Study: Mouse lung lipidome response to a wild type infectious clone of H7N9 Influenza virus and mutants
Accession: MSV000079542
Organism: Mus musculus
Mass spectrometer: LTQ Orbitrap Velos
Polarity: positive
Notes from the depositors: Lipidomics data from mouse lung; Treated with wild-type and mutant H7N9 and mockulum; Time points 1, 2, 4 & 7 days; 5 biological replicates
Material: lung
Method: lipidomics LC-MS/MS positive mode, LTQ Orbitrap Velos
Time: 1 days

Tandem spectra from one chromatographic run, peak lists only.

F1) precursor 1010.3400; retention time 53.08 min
      m/e   rel_int
===================
 355.0096       218
 416.1799       160
 529.2927       237
 531.3756       365
 578.5919       263
 590.5873       267
 609.5380       381
 627.2653       236
 638.4879       228
 712.3314       359
 742.7091       251
 757.1521       285
 780.6318       361
 793.2493       187
 798.5392       318
 808.9436       216
 830.6349       306
 831.6982       227
 832.8296       211
 840.2994       337
 867.4624       220
 875.5873       200
 925.5923       194
 947.4053       293
 950.2716       531
 953.2014       343
 991.9357      1000
 993.5670       182

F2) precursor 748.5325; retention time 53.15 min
      m/e   rel_int
===================
 364.3549      1000
 365.2654        61
 385.3122       623
 730.5581       225

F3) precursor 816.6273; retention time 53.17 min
      m/e   rel_int
===================
 183.9956       180
 579.0650        66
 630.6130        64
 631.6254       934
 675.6113      1000
 757.7156        54
 758.6683       187
 773.6111        46
 798.7728       103

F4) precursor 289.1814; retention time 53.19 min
      m/e   rel_int
===================
 107.0896       116
 179.1848       149
 187.0924        93
 189.2366       138
 191.1862        50
 215.2187        43
 216.1247        51
 217.2079        50
 227.1641       114
 228.2812       113
 229.1772       104
 229.8891        59
 233.1207        48
 241.1787        56
 243.2790        62
 244.2682        42
 247.2809       190
 261.2957        46
 271.2151      1000
 272.2334       243
 273.0205       143
 274.1976        68

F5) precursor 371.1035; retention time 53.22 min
      m/e   rel_int
===================
 116.9681       489
 195.0359      1000
 266.9989        64
 268.9498        79
 285.0097       298
 355.0700        44

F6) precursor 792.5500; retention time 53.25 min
      m/e   rel_int
===================
 183.9788      1000
 184.9906       187
 550.4346        51
 551.3422       117
 612.6920        45
 651.5566       319

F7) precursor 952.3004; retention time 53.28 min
      m/e   rel_int
===================
 207.0513        69
 267.1167        97
 281.0862       134
 341.0141       183
 355.1496       757
 356.1256        43
 371.1139       351
 429.1008      1000
 445.1935       234
 503.2371       126
 519.1570        89
 577.3705        48
 651.2970        57
 667.2360        40
 702.4677        46
 888.5464        67
 889.3429       458

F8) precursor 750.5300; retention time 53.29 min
      m/e   rel_int
===================
 364.2772       722
 365.2651      1000
 366.2245       515
 385.2823       195
 386.2856       388
 387.2662       292
 732.5436       346

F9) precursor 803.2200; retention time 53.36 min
      m/e   rel_int
===================
 184.1038       636
 185.1325       102
 382.2717       299
 383.2099       305
 415.2639       137
 416.1104       113
 546.4283       102
 564.1854       212
 607.4878       112
 617.9216       114
 618.6083       129
 638.2061       302
 661.7316       272
 662.6766       330
 677.6881       486
 679.6178       387
 698.2532       145
 700.4246       157
 703.3113        99
 725.7201       156
 743.4475       233
 744.6676       613
 745.6947       452
 759.6682       251
 760.5601       120
 784.7452       743
 785.7130      1000
 786.6501       190

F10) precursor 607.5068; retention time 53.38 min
      m/e   rel_int
===================
 267.2333        44
 279.2653       759
 495.3402        78
 551.3746      1000
 589.6101       159
 590.6045        75

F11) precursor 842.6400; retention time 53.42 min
      m/e   rel_int
===================
 183.9711        75
 305.9439        44
 544.4841        44
 655.5654       128
 656.6639       200
 657.6508      1000
 658.5140        58
 659.4232        97
 701.6545       407
 783.5435       581
 784.4330        57
 810.7103        50
 824.7332       137

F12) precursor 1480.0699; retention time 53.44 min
      m/e   rel_int
===================
 124.9997        67
 184.0730      1000
 185.0770       107
1297.4546       105

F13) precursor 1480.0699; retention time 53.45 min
      m/e   rel_int
===================
 690.6188        87
 720.6736       450
 721.6466       908
 722.6630       450
 732.7166        66
 733.6622       168
 734.5494        63
 735.7107       112
 736.8555        44
 746.6669        96
 747.6536       181
 748.7476        96
 758.5579       575
 759.6443      1000
 760.6712       479
 772.7034        54
 773.7318       155
 774.6571        59
 790.6284       162
 804.7480        86
 904.7810        81
 942.3906        69
1420.3463        50
1421.3781        89
1462.0010        63

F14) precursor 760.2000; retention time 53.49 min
      m/e   rel_int
===================
 184.0256      1000
 184.9973       187
 355.0529       135
 371.0603       183
 429.1613        42

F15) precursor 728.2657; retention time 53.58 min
      m/e   rel_int
===================
 184.0251        44
 371.0431        58
 445.0820        76
 487.3148       424
 488.2259       132
 545.4775       131
 546.5670        43
 547.6162       109
 607.5066        72
 608.5415        59
 629.5072       996
 630.4899       782
 668.5326       168
 669.4873      1000
 710.6648        46

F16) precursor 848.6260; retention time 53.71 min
      m/e   rel_int
===================
 183.9545       425
 300.0386        81
 464.3353        85
 476.4088       202
 478.4228       164
 532.4068        89
 564.4507       199
 566.2773       167
 608.3396        93
 635.9277       101
 639.1705       179
 663.7081       467
 683.0315        81
 689.0381        83
 707.6134       266
 742.4855       109
 761.6422        96
 767.7540       184
 770.6943        76
 780.6682        97
 785.7284       425
 788.4962       383
 789.6097       562
 790.6494       327
 803.7828       151
 812.7511       117
 830.6189      1000
 831.6620       243

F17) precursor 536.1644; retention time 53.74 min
      m/e   rel_int
===================
 147.0656        51
 149.0450       565
 167.0555       113
 221.0844       134
 223.0636       102
 225.0430        44
 239.0950        56
 281.0514       789
 299.0620      1000
 326.9657        71
 341.0183       116
 344.9765       230
 359.0288       156
 415.0370       477

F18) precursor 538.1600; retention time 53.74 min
      m/e   rel_int
===================
 147.0654        84
 149.0448       918
 150.0435       106
 151.0414       282
 167.0552       185
 221.0840       164
 223.0647       125
 225.0456        63
 239.0946        72
 281.0511       700
 282.0515       306
 283.0482       793
 299.0616       812
 300.0620       390
 301.0587      1000
 328.9634        89
 341.0173        60
 342.0188        43
 343.0157       139
 344.9761       128
 345.9760        88
 346.9737       307
 359.0286        99
 360.0292        49
 361.0264       208
 415.0358       103
 416.0369       138
 417.0345       852

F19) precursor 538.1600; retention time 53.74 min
      m/e   rel_int
===================
 281.0218        78
 283.0130       115
 505.1332       345
 521.0660      1000

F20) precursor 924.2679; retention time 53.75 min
      m/e   rel_int
===================
 281.1363       173
 283.3170       114
 300.0191       138
 341.0044       130
 355.0708       448
 371.1547       372
 429.1561       955
 468.2002       204
 469.3993       137
 501.4650       149
 515.9421       117
 519.0916       134
 552.4573       147
 577.2250       122
 606.6366       139
 609.5620       147
 625.5365       123
 668.5186       120
 742.6118       113
 778.8737       130
 836.7405       128
 864.5773       233
 865.6654       222
 888.6416       835
 889.3947      1000
 895.7833       144
 906.2936       469
 906.9691       154

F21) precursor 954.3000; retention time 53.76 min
      m/e   rel_int
===================
 280.9799       421
 281.9919       169
 341.1002       222
 355.0424       496
 356.0695       336
 357.0569       785
 371.0657       374
 372.1506       191
 373.4368       238
 429.1086       379
 430.0950       787
 431.0700      1000
 445.1912       246
 476.5193       209
 502.5522       185
 505.1845       273
 519.2289       276
 549.7505       157
 593.2965       203
 595.1801       216
 613.0037       148
 622.6116       183
 637.6057       166
 640.2500       129
 806.7843       142
 866.6859       137
 890.7668       422
 891.4725       393

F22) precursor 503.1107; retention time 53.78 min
      m/e   rel_int
===================
 147.0656        92
 149.0449      1000
 167.0554       216
 221.0842       215
 239.0947        97
 281.0512       618
 299.0618       768
 326.9658       141
 341.0179       143
 344.9763       451
 359.0287       195
 415.0368       398

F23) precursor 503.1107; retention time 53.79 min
      m/e   rel_int
===================
 221.0327       140
 281.0069      1000
 341.0128       155
 415.0049       353

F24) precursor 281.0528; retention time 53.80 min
      m/e   rel_int
===================
  73.0732        43
  95.0976        51
 137.0810        59
 141.1749        62
 151.0516        65
 153.1771        58
 193.1477        91
 197.2052        41
 207.1102        51
 221.1640       435
 223.0349        76
 235.2189       165
 236.1584        75
 239.1744       161
 245.2505       153
 263.1857      1000
 264.1894       141
 265.0386        49

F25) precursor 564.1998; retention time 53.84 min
      m/e   rel_int
===================
 153.1180        60
 184.1189       103
 239.2863        73
 251.3048        69
 281.1494       102
 293.2526        79
 341.0658        64
 342.0426        75
 346.3010       123
 389.4473        72
 402.0665        63
 423.2532       139
 444.3069        60
 445.1033       447
 475.4716        74
 476.1973       425
 501.4531       102
 503.2069        60
 504.4339       154
 505.3824        71
 518.6663       163
 519.2735       764
 521.5319        71
 534.4611        75
 545.5104       369
 546.5574      1000
 547.4108       522
 548.2119        56

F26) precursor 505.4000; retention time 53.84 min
      m/e   rel_int
===================
 147.0657        89
 149.0448      1000
 150.0436       131
 151.0416       279
 167.0553       212
 169.0517        59
 221.0842       149
 223.0808        77
 239.0947        66
 241.0913        44
 281.0512       294
 282.0516       130
 283.0484       345
 299.0618       363
 300.0620       158
 301.0589       431
 326.9632        48
 328.9632       123
 343.0153        89
 344.9757       163
 345.9765       125
 346.9740       434
 359.0284        61
 361.0262       152
 417.0348       247

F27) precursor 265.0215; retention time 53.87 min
      m/e   rel_int
===================
 111.1230        46
 123.1024        41
 135.0979        55
 149.0732       110
 151.1721       107
 153.1527        81
 165.1545        43
 167.1379        47
 169.1221        49
 177.1270        50
 205.1984       116
 207.2263       129
 219.1366       115
 222.1193        49
 223.0455       120
 229.2900       153
 236.0960        48
 237.1069        45
 247.1548      1000
 248.2271        64
 249.0201        59

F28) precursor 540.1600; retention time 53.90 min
      m/e   rel_int
===================
 149.0449       708
 150.0437       194
 151.0416       477
 167.0556       123
 169.0522       102
 223.0797       101
 225.0594        79
 281.0511       241
 282.0517       244
 283.0484       842
 284.0491       265
 285.0456       333
 299.0618       296
 300.0622       274
 301.0590      1000
 302.0596       336
 303.0563       384
 330.9610        75
 343.0153        72
 345.0118        99
 346.9738       239
 347.9743       124
 348.9715       236
 361.0261       122
 363.0232       121
 417.0350       223
 418.0343       204
 419.0328       583

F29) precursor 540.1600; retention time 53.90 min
      m/e   rel_int
===================
 283.0753       126
 284.0695        49
 285.0592        51
 507.1441       389
 522.5266        82
 523.1769      1000

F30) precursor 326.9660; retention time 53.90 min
      m/e   rel_int
===================
  98.9844        20
 296.9158         5
 311.9406        15
 326.9653      1000

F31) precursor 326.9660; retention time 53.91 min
      m/e   rel_int
===================
  83.0620        43
 113.1122        44
 163.1193        49
 175.0156       106
 211.2198        47
 226.2837        52
 250.9421      1000
 266.1711       100
 268.1573        81
 269.2061        73
 270.1453        55
 281.1678        47
 282.2138       107
 308.2974        97
 309.1655       202
 310.1277        66

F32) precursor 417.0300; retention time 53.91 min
      m/e   rel_int
===================
 265.0126        41
 328.9630       291
 344.9744       142
 345.9764       102
 346.9742      1000
 417.0349       811

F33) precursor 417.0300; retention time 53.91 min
      m/e   rel_int
===================
 326.9837       152
 327.9362       101
 328.9645      1000
 330.0105       102
 347.0016        44
 372.3458        54
 399.3505        49

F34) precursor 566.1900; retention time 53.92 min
      m/e   rel_int
===================
 177.0143       156
 239.1001        60
 245.0105        55
 251.0481        63
 253.8329        73
 311.1307      1000
 312.1118        93
 339.3864        76
 342.2856        58
 346.3186        70
 348.3329        73
 351.2400        78
 372.1993        72
 377.2464        56
 385.1341       226
 469.3705        87
 493.5153       117
 498.3580       208
 503.1201       359
 505.2621       109
 507.1326       201
 508.5373        77
 521.5269       634
 523.2819       121
 529.7786       109
 531.2511        92
 548.5365       550
 549.3519       330

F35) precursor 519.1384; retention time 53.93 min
      m/e   rel_int
===================
 147.0655        57
 149.0447       662
 167.0552       136
 221.0841       147
 223.0633        79
 225.0423        58
 239.0935        41
 281.0511       849
 299.0614      1000
 326.9665       108
 341.0156        77
 344.9758       364
 359.0284       130
 415.0358       202

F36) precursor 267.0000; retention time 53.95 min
      m/e   rel_int
===================
  98.9840       571
 200.1214       525
 205.0068       771
 206.1917       533
 211.1488      1000
 220.9474       712
 237.0716       573
 250.9769       575
 258.9186       627
 263.1955       569

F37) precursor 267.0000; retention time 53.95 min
      m/e   rel_int
===================
 109.0714        49
 127.1524       128
 143.1688        82
 151.0228        78
 154.9128       192
 159.1755        45
 169.1459       174
 171.1252        75
 175.1426        48
 179.2010        64
 183.0145       262
 185.1178       120
 189.1389       131
 193.1642        70
 197.2224       230
 206.2280        54
 209.2585        86
 211.1621       594
 221.0722       152
 225.2705       361
 231.2132       202
 239.2174       105
 249.2202      1000

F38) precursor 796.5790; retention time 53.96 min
      m/e   rel_int
===================
 184.0126       599
 412.2569        55
 655.5873       227
 673.5682       105
 753.5398      1000

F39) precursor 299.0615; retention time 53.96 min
      m/e   rel_int
===================
  96.8746      1000
  97.8981       908
 152.8116       931
 158.2025       876
 186.1859       804
 234.0343       819
 297.2741       953

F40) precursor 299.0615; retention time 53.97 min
      m/e   rel_int
===================
  96.0887        59
  98.9674        85
 123.1074        41
 125.0364        68
 159.1794        63
 161.1944        49
 165.1319        50
 181.0258        60
 187.0054       108
 199.1018       178
 203.2209        91
 221.2178       139
 237.1195        63
 239.1592       182
 243.1219       131
 248.2513        50
 253.2729        66
 254.2361        88
 257.2907       209
 263.1207        46
 271.2759        61
 280.2234        58
 281.2513      1000
 282.2133        82
 283.0652       203

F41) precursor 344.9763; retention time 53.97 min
      m/e   rel_int
===================
 100.1213        47
 142.9654        69
 145.0036        41
 179.0810        65
 202.0944        71
 246.1904       156
 249.2267        84
 257.2891        47
 261.1884        68
 270.1994        74
 282.0752       103
 285.1360       175
 300.2129       122
 301.2371        69
 303.0668      1000
 309.3471        79
 317.3699        70
 326.2637       120
 327.1990       296
 328.2846       130

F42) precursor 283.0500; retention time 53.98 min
      m/e   rel_int
===================
 267.0168        17
 283.0483      1000

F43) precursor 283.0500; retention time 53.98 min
      m/e   rel_int
===================
 121.1215        40
 181.2107        42
 209.0544       141
 210.1457        60
 221.2183        98
 223.1511       320
 247.2194       105
 265.2060      1000
 266.8512       202

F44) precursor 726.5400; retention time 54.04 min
      m/e   rel_int
===================
 361.3425       169
 362.3395       323
 363.3593       234
 364.3157       734
 365.2537      1000
 366.2147       543
 708.5759       362

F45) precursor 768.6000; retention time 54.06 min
      m/e   rel_int
===================
 184.0130      1000
 184.9555       192
 526.3400        43
 527.3604        88
 585.4983        49
 627.5413       256
 709.4686       250

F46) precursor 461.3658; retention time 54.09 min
      m/e   rel_int
===================
  99.1176       359
 113.0742        57
 141.0736       643
 148.9869       138
 155.1161       605
 289.0608      1000
 289.7779        41
 303.0974       845
 307.1585       391
 321.2018       333
 443.3268       134

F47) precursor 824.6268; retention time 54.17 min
      m/e   rel_int
===================
 183.9715       495
 185.0692        80
 639.6999       116
 683.6827        81
 764.4817        62
 765.5465       270
 766.6083      1000
 806.7271       115

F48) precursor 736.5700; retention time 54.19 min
      m/e   rel_int
===================
 184.0732      1000
 185.0768       249
 186.0775       110

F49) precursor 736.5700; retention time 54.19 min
      m/e   rel_int
===================
 184.0161      1000
 184.9949       299
 186.0064       123

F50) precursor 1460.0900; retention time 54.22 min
      m/e   rel_int
===================
 502.2532        69
 692.7291       734
 693.6810       368
 694.5512       463
 706.5890       245
 714.5239       116
 717.8850        98
 718.6364       331
 730.6111       120
 734.5375       195
 742.7019       309
 743.5936       120
 744.6692       197
 757.0909       104
 766.6248        79
 767.5941       363
 768.6619      1000
 769.9512        69
 781.7760        56
 782.6136       104
 839.5402       129
 859.7250       318
 875.7590        90
 926.0641        71
 950.8594       224
 951.7223       306
1376.7701        69
1442.2646       134

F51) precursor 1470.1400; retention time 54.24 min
      m/e   rel_int
===================
 734.6742       558
 735.6616      1000
 736.6259       569
 748.6320        63
 749.6814       160
 750.6599        82
 918.7683        69
 919.7649        45
1411.2341        52
